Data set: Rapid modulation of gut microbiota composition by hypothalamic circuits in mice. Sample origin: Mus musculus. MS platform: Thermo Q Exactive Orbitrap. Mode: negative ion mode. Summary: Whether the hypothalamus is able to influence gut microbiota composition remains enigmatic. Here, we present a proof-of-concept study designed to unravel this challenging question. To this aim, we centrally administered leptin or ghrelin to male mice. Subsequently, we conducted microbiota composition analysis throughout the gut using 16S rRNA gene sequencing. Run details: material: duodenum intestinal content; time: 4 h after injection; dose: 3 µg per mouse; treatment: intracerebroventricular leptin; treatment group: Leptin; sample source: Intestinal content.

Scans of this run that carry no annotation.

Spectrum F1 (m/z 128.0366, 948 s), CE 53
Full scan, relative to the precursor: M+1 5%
>20%: 128.037, 114.108, 72.054, 117.922

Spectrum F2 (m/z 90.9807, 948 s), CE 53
>20%: 55.386, 58.667, 66.791, 57.039

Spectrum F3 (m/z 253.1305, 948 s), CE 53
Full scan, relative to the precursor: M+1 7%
>20%: 81.046, 129.857, 253.129, 196.145, 122.968

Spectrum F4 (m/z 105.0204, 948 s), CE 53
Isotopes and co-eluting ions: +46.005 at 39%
>20%: 59.014
5-20%: 105.021, 53.745, 93.380

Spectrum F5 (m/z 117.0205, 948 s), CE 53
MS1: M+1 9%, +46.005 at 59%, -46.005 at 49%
>20%: 73.030, 99.927, 117.021
5-20%: 108.933

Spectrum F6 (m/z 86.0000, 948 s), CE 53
>20%: 86.000
5-20%: 66.182, 72.883, 63.343, 59.262, 51.277

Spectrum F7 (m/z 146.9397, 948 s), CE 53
>20%: 61.988

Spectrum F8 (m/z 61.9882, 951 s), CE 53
>20%: 61.988

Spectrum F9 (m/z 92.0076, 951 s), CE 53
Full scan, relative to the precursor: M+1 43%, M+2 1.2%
>20%: 68.710, 69.995, 78.335, 68.769

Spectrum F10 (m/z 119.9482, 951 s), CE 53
>20%: 61.988
5-20%: 66.713, 57.292

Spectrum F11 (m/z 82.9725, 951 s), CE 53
>20%: 64.680, 55.076, 52.191

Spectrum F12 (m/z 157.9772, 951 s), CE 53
>20%: 61.988
5-20%: 112.053, 57.976, 123.045, 100.966, 94.855

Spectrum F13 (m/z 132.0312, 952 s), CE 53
>20%: 91.991, 53.016, 67.917, 52.077

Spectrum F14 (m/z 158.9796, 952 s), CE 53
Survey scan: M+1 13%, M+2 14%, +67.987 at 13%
>20%: 91.991, 142.146, 104.987, 106.984

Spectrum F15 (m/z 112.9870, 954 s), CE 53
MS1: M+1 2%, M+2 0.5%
>20%: 68.996
<5%: 112.987

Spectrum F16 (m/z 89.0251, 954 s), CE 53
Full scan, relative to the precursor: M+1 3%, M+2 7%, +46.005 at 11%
>20%: 89.025
<5%: 71.014, 81.324, 57.578, 59.530, 73.044, 50.653, 50.125

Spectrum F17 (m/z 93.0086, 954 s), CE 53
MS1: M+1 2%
>20%: 65.015, 70.335, 67.111, 55.720, 57.616

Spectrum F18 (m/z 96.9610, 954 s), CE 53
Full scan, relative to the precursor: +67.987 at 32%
>20%: 96.961, 78.959, 79.958
<5%: 94.719, 86.709, 82.770, 65.516, 80.190

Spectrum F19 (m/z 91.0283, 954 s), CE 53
>20%: 76.918, 63.671, 77.740, 66.980, 53.863, 75.948

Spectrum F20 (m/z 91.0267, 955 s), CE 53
>20%: 59.866, 55.347, 60.510

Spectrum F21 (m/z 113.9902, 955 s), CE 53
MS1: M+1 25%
>20%: 68.996, 69.999, 91.989, 55.999

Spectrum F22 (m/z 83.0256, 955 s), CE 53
>20%: 83.026
5-20%: 64.245, 79.620, 50.021, 63.325, 53.151, 50.214, 55.126, 50.742, 50.827

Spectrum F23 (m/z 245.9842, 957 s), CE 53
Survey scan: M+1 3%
>20%: 61.988
<5%: 68.996, 133.163, 145.038

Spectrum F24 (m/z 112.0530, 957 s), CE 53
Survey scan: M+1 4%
>20%: 112.053
5-20%: 78.651
<5%: 59.366, 66.864, 74.902, 69.061, 68.798

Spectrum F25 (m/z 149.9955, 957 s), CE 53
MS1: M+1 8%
>20%: 91.993, 91.988, 130.017, 56.948

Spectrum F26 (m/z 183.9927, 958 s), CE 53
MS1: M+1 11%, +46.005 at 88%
>20%: 68.996, 69.999
5-20%: 113.991, 112.986, 136.151, 91.992, 78.071

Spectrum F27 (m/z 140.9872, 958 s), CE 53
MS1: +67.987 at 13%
>20%: 91.991, 66.429, 127.820, 75.841, 79.677, 68.289

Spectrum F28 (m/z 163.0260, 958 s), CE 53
>20%: 61.989, 81.672, 113.832, 58.395, 109.811, 72.792, 64.792, 63.023

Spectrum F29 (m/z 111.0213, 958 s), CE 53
>20%: 78.959, 91.992, 111.022, 95.863, 88.028, 73.050, 52.966

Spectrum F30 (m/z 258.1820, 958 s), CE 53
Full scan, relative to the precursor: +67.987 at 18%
>20%: 91.991, 134.126, 50.939, 90.073
